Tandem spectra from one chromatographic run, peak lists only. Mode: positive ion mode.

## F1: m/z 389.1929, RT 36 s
121.0284 = 71.8
165.0547 = 22.9
182.0812 = 100.0
317.1156 = 2.8

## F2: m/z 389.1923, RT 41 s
121.0284 = 65.3
165.0548 = 21.9
182.0813 = 100.0

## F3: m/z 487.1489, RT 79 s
79.9915 = 2.1
98.9756 = 15.6
116.9862 = 4.0
158.9970 = 4.6
207.0380 = 2.6
219.0180 = 9.4
237.0289 = 9.9
261.0803 = 28.3
262.3027 = 2.5
267.0906 = 2.9
279.0898 = 49.4
297.1007 = 23.9
303.0895 = 44.4
321.1010 = 52.2
339.1122 = 9.2
359.9456 = 2.9
437.2801 = 2.6
441.0858 = 4.7
441.1432 = 100.0
487.1493 = 3.2

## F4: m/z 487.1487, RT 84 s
98.9752 = 8.8
116.9862 = 3.1
158.9970 = 4.2
219.0176 = 13.7
237.0285 = 10.6
249.0796 = 2.7
260.0202 = 3.8
261.0794 = 14.8
267.0899 = 3.3
279.0901 = 33.8
297.1006 = 23.1
303.0905 = 12.9
321.1006 = 19.8
339.1121 = 4.9
441.1430 = 100.0
487.1461 = 4.9

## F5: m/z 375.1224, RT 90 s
110.0867 = 4.4
167.8644 = 3.9
177.0912 = 4.8
195.1018 = 4.9
207.1280 = 4.4
213.0734 = 100.0
213.1116 = 51.7
313.1167 = 57.5
331.1364 = 20.0
357.1064 = 88.2
357.1494 = 5.2
375.1204 = 95.0

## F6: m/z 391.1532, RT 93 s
81.8759 = 0.6
149.0234 = 10.4
162.0527 = 0.7
178.0479 = 0.9
179.0552 = 2.7
192.0642 = 1.0
204.0634 = 11.6
206.0428 = 13.5
220.0578 = 3.0
221.0666 = 6.0
319.1380 = 2.4
331.1252 = 3.0
341.1112 = 0.7
359.1226 = 2.5
365.7825 = 0.7
373.1379 = 6.5
391.1516 = 100.0

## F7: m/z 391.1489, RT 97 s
149.0234 = 4.2
162.0527 = 0.5
175.0607 = 0.5
178.0478 = 1.3
179.0554 = 3.5
192.0633 = 0.6
204.0634 = 14.6
206.0426 = 16.3
220.0581 = 2.5
221.0661 = 9.1
299.0996 = 1.5
311.0992 = 1.1
319.1362 = 3.8
331.1263 = 3.9
346.0595 = 0.5
359.1209 = 2.5
373.0710 = 1.7
373.1375 = 7.4
391.1487 = 100.0

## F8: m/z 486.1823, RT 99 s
85.0286 = 4.8
97.0286 = 3.5
157.1226 = 4.2
162.0223 = 17.3
324.1267 = 100.0
486.1810 = 20.5

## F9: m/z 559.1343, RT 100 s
98.9754 = 10.2
116.9862 = 7.4
128.9862 = 6.1
143.0019 = 7.7
161.0129 = 6.1
170.9965 = 11.8
189.0070 = 8.6
201.0059 = 11.8
219.0180 = 100.0
237.0082 = 5.8
237.0285 = 93.6
273.0295 = 3.1
285.0278 = 12.1
303.0381 = 24.3
315.0391 = 8.1
333.0490 = 27.2
351.0605 = 51.7
381.0855 = 3.4
399.0957 = 3.4
513.1313 = 11.0
531.1346 = 3.5
559.1340 = 8.2

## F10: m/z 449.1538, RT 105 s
201.1102 = 16.1
229.1053 = 3.2
345.1529 = 2.4
363.1632 = 23.5
405.1737 = 100.0
449.1538 = 26.0

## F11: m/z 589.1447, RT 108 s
98.9754 = 11.0
110.9756 = 3.4
128.9860 = 3.0
143.0017 = 3.7
161.0599 = 12.0
170.9969 = 13.3
189.0070 = 9.2
193.0863 = 3.1
201.0071 = 10.6
219.0181 = 100.0
237.0071 = 5.0
237.0284 = 80.3
255.0167 = 3.6
273.0290 = 8.5
285.0275 = 17.3
303.0392 = 22.5
315.0387 = 9.9
321.0515 = 3.0
333.0494 = 28.2
351.0603 = 52.2
379.0539 = 16.5
589.1457 = 23.9

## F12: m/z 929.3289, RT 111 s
75.9616 = 3.1
80.0077 = 3.1
232.0714 = 7.5
250.1077 = 4.6
317.0833 = 18.5
422.2306 = 4.2
425.1423 = 100.0
527.1740 = 75.6
684.0654 = 3.8

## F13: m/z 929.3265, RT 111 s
165.0379 = 5.5
249.7459 = 6.6
317.0853 = 12.5
418.1396 = 7.2
422.7391 = 7.4
425.1425 = 100.0
527.1730 = 60.9
798.6753 = 7.3

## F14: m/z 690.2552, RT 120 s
76.0217 = 3.9
97.0287 = 2.3
116.0165 = 2.6
152.0955 = 2.7
162.0223 = 19.0
170.0264 = 4.2
179.0485 = 16.6
219.0434 = 10.8
221.1177 = 13.1
233.0598 = 6.0
243.0436 = 3.6
261.0552 = 9.1
305.3631 = 2.4
308.0921 = 4.5
321.8317 = 2.3
358.1910 = 2.6
381.1486 = 100.0
453.1683 = 11.5
528.2017 = 30.6
597.0163 = 3.1
598.4157 = 3.1

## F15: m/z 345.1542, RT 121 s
107.0493 = 52.2
118.1531 = 1.5
137.0605 = 2.5
160.2053 = 1.4
183.1005 = 2.1
189.8128 = 1.5
191.0708 = 12.0
204.0650 = 1.9
255.1029 = 2.7
267.1019 = 2.3
269.1205 = 1.8
345.1536 = 100.0

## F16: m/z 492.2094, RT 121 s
85.0287 = 2.1
91.9145 = 2.5
103.0540 = 13.1
131.0492 = 100.0
136.1197 = 3.7
163.0755 = 53.2
179.1064 = 3.9
180.1103 = 8.5
197.1173 = 48.2
198.1210 = 41.8

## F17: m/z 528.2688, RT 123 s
84.0444 = 4.4
107.0859 = 3.9
109.1014 = 4.5
120.0652 = 6.6
166.1227 = 3.8
171.1382 = 4.2
178.1231 = 3.7
189.1483 = 4.2
192.0856 = 4.1
240.1596 = 5.5
251.9063 = 3.9
256.1538 = 36.2
274.1643 = 38.4
292.1752 = 6.3
348.2021 = 52.3
366.2125 = 100.0
415.8837 = 3.9
501.8892 = 4.4

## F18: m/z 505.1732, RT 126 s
145.0306 = 7.2
150.0912 = 11.1
166.0859 = 60.5
175.9496 = 7.0
177.0553 = 13.0
190.0499 = 100.0
199.9389 = 8.0
207.0656 = 11.3
373.1840 = 11.5

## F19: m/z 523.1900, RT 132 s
138.0548 = 7.6
204.0660 = 10.7
243.1134 = 7.7
269.0922 = 10.4
287.1021 = 100.0
313.1191 = 6.0
329.1122 = 14.2
343.1313 = 13.5
455.1479 = 9.0
457.1607 = 7.4
473.1543 = 28.3
505.1816 = 12.9

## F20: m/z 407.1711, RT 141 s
81.0705 = 2.4
84.9255 = 2.0
111.0304 = 2.1
138.0921 = 4.1
166.0861 = 3.3
222.0409 = 8.6
257.1290 = 9.1
258.8669 = 2.1
285.1220 = 9.4
311.1029 = 13.8
329.1132 = 4.3
331.1316 = 3.5
339.0971 = 4.3
357.1086 = 14.2
361.1509 = 9.9
371.1693 = 15.0
375.1190 = 15.3
389.1346 = 3.5
407.1695 = 100.0

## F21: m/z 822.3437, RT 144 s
81.1118 = 3.7
95.0854 = 15.0
163.0388 = 6.3
227.2177 = 4.4
243.1378 = 16.3
271.1338 = 52.6
281.1160 = 5.3
289.1425 = 6.8
299.1282 = 100.0
317.1386 = 48.1
425.0732 = 4.9
435.1169 = 4.4
500.9326 = 5.0
531.7796 = 5.4
714.3698 = 4.7
743.5205 = 6.1
805.7736 = 5.3

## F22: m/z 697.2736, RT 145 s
138.0547 = 3.7
146.0600 = 2.6
174.0548 = 2.0
206.0813 = 3.1
228.1016 = 2.1
255.1121 = 3.7
259.1078 = 36.6
273.1241 = 3.5
283.1079 = 2.5
301.1182 = 87.3
311.1024 = 4.4
319.1292 = 100.0
337.1395 = 15.1
343.1291 = 7.7

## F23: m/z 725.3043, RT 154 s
138.0913 = 2.3
152.0707 = 20.4
166.0864 = 14.0
172.0394 = 12.4
182.0814 = 25.0
190.0502 = 3.1
194.0814 = 100.0
200.0919 = 3.0
204.0658 = 93.2
212.0920 = 94.4
259.1079 = 4.1
283.1081 = 5.0
301.1183 = 12.9
315.1337 = 5.6
319.1290 = 10.0
323.1030 = 2.9
325.1183 = 12.7
333.1447 = 8.9
343.1296 = 2.2
351.1554 = 2.2
357.1452 = 11.5
508.2091 = 3.0

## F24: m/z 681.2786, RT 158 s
151.0393 = 4.6
166.0865 = 8.1
243.1125 = 4.3
259.1077 = 52.8
273.1240 = 8.2
282.1124 = 4.5
283.1073 = 7.0
285.1235 = 18.4
287.1024 = 4.3
295.1084 = 8.0
301.1178 = 92.1
303.1338 = 34.6
311.1019 = 36.9
319.1288 = 100.0
327.1331 = 8.2
329.1105 = 4.0
337.1399 = 12.5
343.1288 = 13.3
492.1753 = 7.7
571.2161 = 3.9
595.2200 = 8.0
613.2317 = 20.4

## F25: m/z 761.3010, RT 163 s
148.0368 = 8.3
162.0528 = 2.2
179.0554 = 100.0
180.0631 = 15.9
222.0742 = 2.7
226.1079 = 2.5
248.0894 = 81.0
379.1270 = 6.9
380.1349 = 16.1
405.1633 = 11.8
536.2009 = 2.6
761.3010 = 20.9

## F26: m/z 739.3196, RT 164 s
136.0755 = 2.0
166.0861 = 2.0
172.0395 = 3.3
182.0813 = 5.4
200.0919 = 3.1
204.0658 = 29.5
226.1077 = 100.0
319.1287 = 2.5
333.1445 = 16.6
341.1133 = 3.3
351.1546 = 3.7
357.1443 = 3.6
373.1404 = 5.4

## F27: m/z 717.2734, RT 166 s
179.0553 = 3.8
180.0631 = 22.1
321.1215 = 2.9
341.1106 = 3.5
342.1133 = 3.6
359.1195 = 4.0
375.0964 = 9.5
380.1330 = 3.3
381.1378 = 4.3
382.1414 = 3.0
484.1843 = 9.0
488.1803 = 3.2
500.1785 = 4.8
502.1949 = 15.8
528.1741 = 100.0
560.2015 = 20.1
685.2485 = 22.9
717.2739 = 20.1

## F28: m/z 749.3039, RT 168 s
131.8987 = 4.5
179.0553 = 16.0
185.1067 = 4.8
331.1067 = 6.6
349.1168 = 9.0
351.1421 = 4.8
375.0917 = 18.4
391.1248 = 6.4
469.1592 = 8.9
484.1848 = 9.3
500.1795 = 18.1
502.1962 = 42.1
516.2151 = 6.3
528.1757 = 100.0
534.2209 = 33.1
560.1169 = 8.7
560.1997 = 73.1
592.2265 = 41.0
685.2457 = 17.6
717.2753 = 34.4
740.2130 = 5.7
749.2953 = 36.6

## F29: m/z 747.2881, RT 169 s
179.0551 = 17.2
234.0739 = 16.6
243.0870 = 3.1
299.0760 = 10.2
317.0888 = 18.2
339.0960 = 7.4
361.0797 = 100.0
362.0889 = 2.5
393.1064 = 16.5
527.1626 = 2.2
558.1873 = 7.3
590.2101 = 8.7
631.9844 = 2.4
683.2399 = 6.9
715.2628 = 16.5
747.2866 = 44.4

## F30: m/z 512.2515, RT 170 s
85.0288 = 2.6
144.0306 = 2.1
165.1635 = 2.2
169.1015 = 8.8
181.1017 = 5.9
183.1174 = 6.9
223.1484 = 23.4
225.1634 = 3.5
227.1066 = 7.8
233.1336 = 2.1
251.1430 = 16.5
269.1535 = 100.0
287.1631 = 2.7
297.1483 = 90.9
315.1586 = 6.9
480.1773 = 2.1

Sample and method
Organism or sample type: Cucumis melo
Instrument: Q Exactive
Sample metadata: material: leaf 5; treatment: Pseudomonas 1606
Title: bacterized plants
Tags: Bacterized plants
Accession: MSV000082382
